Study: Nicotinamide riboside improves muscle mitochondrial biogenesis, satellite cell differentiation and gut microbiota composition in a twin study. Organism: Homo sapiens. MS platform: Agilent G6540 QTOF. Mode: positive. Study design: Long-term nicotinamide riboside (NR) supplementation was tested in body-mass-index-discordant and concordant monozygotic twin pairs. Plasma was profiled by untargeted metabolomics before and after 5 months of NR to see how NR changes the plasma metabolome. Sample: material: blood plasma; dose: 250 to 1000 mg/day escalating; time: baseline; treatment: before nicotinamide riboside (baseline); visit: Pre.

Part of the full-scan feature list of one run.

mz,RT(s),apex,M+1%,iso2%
158.154,232,6.5e2,-,-
181.134,232,6.5e2,-,-
262.253,232,4.7e2,-,-
234.222,232,4.6e2,-,-
227.173,232,1.3e3,-,-
358.095,232,6.3e2,-,-
150.127,232,5.7e2,-,-
287.197,232,5.6e2,-,-
285.298,233,9.6e2,-,-
257.222,233,8.2e2,-,-
166.086,233,5.8e2,-,-
283.175,233,5.5e2,-,-
126.111,233,5.4e2,-,-
396.360,233,4.5e2,-,-
350.326,233,2.2e3,35,-
512.415,233,2.0e3,-,-
175.108,233,2.0e3,-,-
377.326,233,1.0e3,-,-
428.385,233,7.7e2,-,-
188.141,233,6.3e2,-,-
96.922,233,6.2e2,-,-
464.190,234,9.8e2,-,-
223.152,234,4.6e2,-,-
556.441,235,1.4e3,-,-
541.449,235,6.0e2,-,-
185.164,235,4.6e2,-,-
381.341,235,7.2e2,-,-
256.264,235,7.1e2,-,-
229.200,235,6.0e2,-,-
196.148,235,4.8e2,-,-
428.338,236,1.1e3,-,-
237.233,236,9.3e2,-,-
363.313,236,6.8e2,-,-
200.128,236,5.8e2,-,-
90.935,236,5.3e2,-,-
141.066,237,6.7e2,-,-
601.471,237,5.7e2,-,-
392.287,237,5.6e2,-,-
312.360,237,4.4e2,-,-
181.169,237,4.1e2,-,-
496.420,237,1.9e3,-,-
311.315,237,9.3e2,-,-
145.984,237,5.6e2,-,-
224.131,237,5.2e2,-,-
325.202,237,5.1e2,-,-
136.112,238,1.5e3,-,-
333.301,238,7.9e2,-,-
157.170,238,5.2e2,-,-
195.145,238,5.1e2,-,-
199.180,238,4.6e2,-,-
375.100,238,4.6e2,-,-
702.534,238,6.5e2,-,-
707.493,238,6.2e2,-,-
439.382,239,1.3e3,-,-
702.540,239,4.6e2,-,-
294.256,239,4.5e2,-,-
385.350,239,4.5e2,-,-
227.210,239,4.2e2,-,-
150.114,239,4.1e2,-,-
122.061,240,6.8e2,-,-
213.196,240,5.1e2,-,-
168.123,240,7.4e2,-,-
557.449,240,4.6e2,-,-
242.221,241,8.9e2,-,-
212.147,241,8.7e2,-,-
210.159,241,6.7e2,-,-
237.168,241,5.4e2,-,-
195.184,241,7.9e2,-,-
494.810,241,7.3e2,-,-
203.063,241,6.5e2,-,-
672.526,241,5.1e2,-,-
364.341,242,1.5e3,-,-
143.118,243,1.1e3,-,-
454.369,243,4.5e2,-,-
121.094,243,4.1e2,-,-
158.042,243,4.3e2,-,-
252.203,244,4.8e2,-,-
251.156,244,4.2e2,-,-
173.128,244,4.2e2,-,-
140.069,244,2.1e3,-,-
176.140,244,1.8e3,-,-
193.143,244,8.4e2,-,-
174.124,244,7.8e2,-,-
350.284,244,4.9e2,-,-
204.170,244,4.1e2,-,-
484.406,245,4.8e2,-,-
179.005,246,1.6e3,-,-
309.228,246,5.7e2,-,-
262.255,246,4.9e2,-,-
312.159,246,4.3e2,-,-
208.133,246,4.3e2,-,-
283.177,246,4.2e2,-,-
282.280,246,6.4e2,-,-
659.514,246,4.4e2,-,-
410.345,246,4.2e2,-,-
352.215,246,4.2e2,-,-
300.205,247,9.2e2,-,-
239.149,247,8.5e2,-,-
209.166,247,4.7e2,-,-
256.176,248,5.2e2,-,-
184.934,248,4.3e2,-,-
139.123,248,1.8e3,-,-
256.264,248,6.8e2,-,-
146.092,249,1.3e3,-,-
708.492,249,6.4e2,-,-
244.263,249,4.4e2,-,-
122.054,249,4.3e2,-,-
129.102,249,1.0e3,-,-
152.070,249,9.4e2,-,-
615.486,249,5.4e2,-,-
175.072,250,1.4e3,-,-
679.511,250,1.1e3,43,-
226.180,250,9.7e2,-,-
378.321,250,6.2e2,-,-
109.076,250,5.0e2,-,-
319.282,250,4.3e2,-,-
133.077,250,4.2e2,-,-
382.380,251,7.9e2,-,-
392.248,251,6.8e2,-,-
114.091,251,5.5e2,-,-
372.271,251,5.3e2,-,-
344.223,251,4.9e2,-,-
528.434,251,4.3e2,-,-
242.222,252,6.2e2,-,-
150.113,252,5.0e2,-,-
125.985,252,4.6e2,-,-
123.055,252,4.4e2,-,-
213.142,252,4.2e2,-,-
141.101,252,4.2e2,-,-
84.081,252,1.4e3,-,-
114.055,252,1.1e3,-,-
203.063,252,7.0e2,-,-
174.125,252,6.6e2,-,-
300.201,252,4.7e2,-,-
74.096,252,4.1e2,-,-
210.162,253,6.4e2,-,-
541.448,253,5.7e2,-,-
381.337,253,5.5e2,-,-
208.135,253,5.0e2,-,-
402.093,253,4.6e2,-,-
364.144,253,4.3e2,-,-
149.060,254,1.7e3,-,-
246.109,254,1.0e3,-,-
103.054,254,7.9e2,-,-
311.313,254,7.6e2,-,-
243.135,254,7.3e2,-,-
828.531,254,7.1e2,-,-
496.338,254,5.1e2,-,-
212.143,254,9.3e2,-,-
258.109,254,9.2e2,-,-
168.123,254,8.3e2,-,-
210.050,254,7.0e2,-,-
458.183,254,6.6e2,-,-
402.098,254,6.2e2,-,-
251.152,254,5.0e2,-,-
155.118,254,4.7e2,-,-
391.340,255,6.8e2,-,-
255.981,255,5.4e2,-,-
224.096,255,5.0e2,-,-
157.134,255,6.5e2,-,-
386.124,255,5.5e2,-,-
604.388,255,5.1e2,-,-
170.128,255,5.0e2,-,-
202.180,255,4.6e2,-,-
196.145,255,4.2e2,-,-
116.070,256,4.3e2,-,-
149.024,256,4.2e2,-,-
184.144,256,4.2e2,-,-
244.191,257,1.2e3,-,-
295.212,257,7.9e2,-,-
565.565,257,8.0e2,-,-
114.065,257,7.5e2,-,-
172.957,257,7.1e2,-,-
266.223,257,7.1e2,-,-
469.436,257,6.4e2,-,-
199.125,257,5.6e2,-,-
289.294,257,5.5e2,-,-
397.198,257,4.9e2,-,-
234.222,257,4.7e2,-,-
786.600,257,4.1e2,-,-
227.174,258,1.4e3,-,-
175.108,258,1.1e3,-,-
290.105,258,6.6e2,-,-
346.134,258,6.3e2,-,-
343.295,258,4.4e2,-,-
262.251,258,4.3e2,-,-
172.098,259,1.1e3,-,-
364.142,259,9.6e2,-,-
424.198,259,9.3e2,-,-
495.236,259,7.4e2,-,-
266.106,259,7.0e2,-,-
435.180,259,6.3e2,-,-
208.134,259,4.9e2,-,-
199.180,259,4.8e2,-,-
344.231,259,4.1e2,-,-
408.180,259,9.2e2,-,-
794.546,259,8.9e2,81,-
392.287,259,6.9e2,-,-
208.170,259,5.8e2,-,-
256.177,259,5.4e2,-,-
604.378,260,4.4e2,-,-
249.135,260,1.6e3,-,-
142.065,260,1.3e3,-,-
375.099,260,1.2e3,28,-
117.058,260,9.7e2,-,-
463.106,260,9.2e2,-,-
193.142,260,7.9e2,-,-
473.133,260,6.6e2,-,-
223.156,260,6.2e2,-,-
702.164,260,6.1e2,-,-
666.186,260,6.0e2,-,-
111.091,260,5.6e2,-,-
128.082,260,5.3e2,-,-
499.079,260,5.3e2,-,-
520.057,260,5.2e2,-,-
157.078,260,5.1e2,-,-
115.055,261,1.8e3,-,-
359.124,261,1.4e3,-,-
227.080,261,1.3e3,-,-
170.060,261,1.2e3,-,-
249.062,261,1.2e3,-,-
363.310,261,8.6e2,-,-
485.088,261,7.6e2,-,-
350.111,261,6.9e2,-,-
923.010,261,6.8e2,-,-
446.134,261,6.4e2,45,-
312.155,261,6.2e2,-,-
440.381,261,4.7e2,-,-
475.130,261,4.3e2,-,-
160.075,261,4.3e2,-,-
136.075,261,4.1e2,-,-
196.024,262,9.7e2,-,-
867.541,262,5.7e2,-,-
316.976,262,4.7e2,-,-
180.049,262,5.8e2,-,-
294.992,262,5.5e2,-,-
115.087,263,1.3e3,-,-
156.113,263,8.0e2,-,-
322.286,263,7.1e2,-,-
237.234,263,5.7e2,-,-
360.126,263,5.6e2,-,-
358.093,263,4.6e2,-,-
224.092,263,4.5e2,-,-
385.352,263,4.1e2,-,-
239.148,263,1.2e3,-,-
72.080,263,8.3e2,-,-
199.130,263,6.4e2,-,-
604.385,263,6.2e2,-,-
229.197,263,4.9e2,-,-
165.110,264,4.8e2,-,-
152.070,264,4.6e2,-,-
688.522,264,4.2e2,-,-
377.326,265,7.5e2,-,-
210.160,265,7.1e2,-,-
333.300,265,4.9e2,-,-
128.117,265,4.6e2,-,-
197.129,265,5.1e2,-,-
174.953,266,4.7e2,-,-
257.222,266,4.5e2,-,-
145.985,267,7.4e2,-,-
227.156,267,6.9e2,-,-
127.086,267,5.6e2,-,-
268.156,267,4.1e2,-,-
222.112,268,7.1e2,-,-
224.096,268,5.0e2,-,-
365.345,268,4.8e2,-,-
202.117,268,1.2e3,-,-
114.057,268,1.1e3,-,-
382.378,268,9.8e2,-,-
430.160,268,8.0e2,-,-
193.145,268,6.7e2,-,-
547.492,268,4.5e2,-,-
225.125,268,4.5e2,-,-
172.956,269,7.3e2,-,-
105.042,269,4.7e2,-,-
114.091,269,4.5e2,-,-
171.149,269,4.2e2,-,-
263.141,270,1.2e3,-,-
237.170,270,9.8e2,-,-
707.490,270,7.2e2,60,-
146.081,270,5.5e2,-,-
272.232,270,5.5e2,-,-
672.526,270,5.1e2,-,-
628.498,270,4.9e2,-,-
213.196,270,4.4e2,-,-
754.619,270,5.6e2,-,-
213.142,270,4.6e2,-,-
527.432,271,7.7e2,-,-
312.322,271,6.4e2,-,-
156.115,271,5.9e2,-,-
182.985,271,5.6e2,-,-
202.180,271,5.3e2,-,-
644.496,271,5.0e2,-,-
516.386,271,4.5e2,-,-
702.531,271,4.2e2,-,-
243.206,271,4.1e2,-,-
424.199,271,5.4e2,-,-
167.014,271,5.2e2,-,-
195.123,272,2.0e3,-,-
337.142,272,1.6e3,-,-
408.179,272,9.0e2,-,-
780.634,273,1.3e3,70,-
644.399,273,1.1e3,-,-
394.164,273,9.4e2,-,-
169.134,273,4.2e2,-,-
212.142,273,1.1e3,-,-
794.548,273,8.5e2,77,-
428.339,273,8.4e2,-,-
180.048,273,8.1e2,-,-
469.436,273,6.0e2,-,-
90.935,273,5.5e2,-,-
316.321,273,5.4e2,-,-
280.236,273,4.5e2,-,-
457.159,273,4.3e2,-,-
312.159,274,7.0e2,-,-
223.154,274,6.4e2,-,-
385.352,274,5.8e2,-,-
109.076,274,5.6e2,-,-
242.223,274,5.6e2,-,-
452.393,274,1.7e3,-,-
378.323,274,6.3e2,-,-
120.081,274,4.5e2,-,-
425.363,274,4.2e2,-,-
546.487,275,1.1e3,-,-
308.153,275,1.1e3,-,-
227.155,275,5.9e2,-,-
141.959,275,5.8e2,-,-
391.284,276,1.4e3,-,-
251.185,276,9.5e2,-,-
435.320,276,5.5e2,-,-
755.629,276,4.6e2,-,-
601.472,276,4.6e2,-,-
104.071,276,5.3e2,-,-
133.076,276,5.3e2,-,-
330.097,276,4.9e2,-,-
142.051,276,4.6e2,-,-
266.221,277,6.3e2,-,-
453.396,277,4.3e2,-,-
281.192,277,4.1e2,-,-
130.050,277,6.7e2,-,-
128.080,277,5.2e2,-,-
282.279,277,5.2e2,-,-
383.394,277,5.0e2,-,-
172.101,277,4.2e2,-,-
142.097,278,8.4e2,-,-
241.154,278,7.7e2,-,-
180.050,278,6.8e2,-,-
119.087,278,6.0e2,-,-
114.065,278,5.4e2,-,-
644.494,278,5.1e2,-,-
352.309,278,4.1e2,-,-
105.954,279,1.4e3,-,-
224.129,279,1.3e3,-,-
382.378,279,8.6e2,-,-
174.124,279,7.4e2,-,-
199.133,279,6.1e2,-,-
210.162,279,5.1e2,-,-
115.087,279,5.0e2,-,-
295.212,280,8.0e2,-,-
196.144,280,7.0e2,-,-
212.145,280,6.5e2,-,-
150.111,280,4.1e2,-,-
250.178,281,1.2e3,-,-
216.923,281,9.4e2,-,-
1111.788,282,9.3e2,-,-
1519.210,282,6.0e2,-,-
259.151,282,4.9e2,-,-
65.606,282,4.3e2,-,-
804.842,282,9.8e2,-,-
736.855,282,8.6e2,-,-
1451.224,282,5.3e2,177,-
1485.218,282,4.5e2,-,-
89.290,282,4.4e2,-,-
304.101,283,1.6e3,-,-
1484.715,283,9.4e2,-,-
1383.736,283,6.7e2,57,-
341.265,283,5.3e2,-,-
531.387,283,4.9e2,-,-
106.046,283,4.6e2,-,-
517.368,283,4.2e2,-,-
399.307,284,1.0e3,-,-
499.905,284,1.0e3,44,-
872.831,284,9.7e2,63,-
429.318,284,7.5e2,-,-
54.925,284,5.3e2,-,-
473.343,284,4.8e2,-,-
385.291,284,4.8e2,-,-
1586.695,285,1.8e3,-,-
487.360,285,8.1e2,-,-
317.193,285,7.4e2,-,-
1281.253,285,5.6e2,-,-
1008.805,285,1.2e3,-,-
1144.780,285,9.6e2,-,-
1552.700,285,8.9e2,56,-
369.296,285,6.4e2,-,-
1553.201,285,5.3e2,94,-
1349.244,285,5.2e2,-,-
575.409,285,5.0e2,-,-
545.400,285,4.0e2,-,-
1280.753,286,1.2e3,-,-
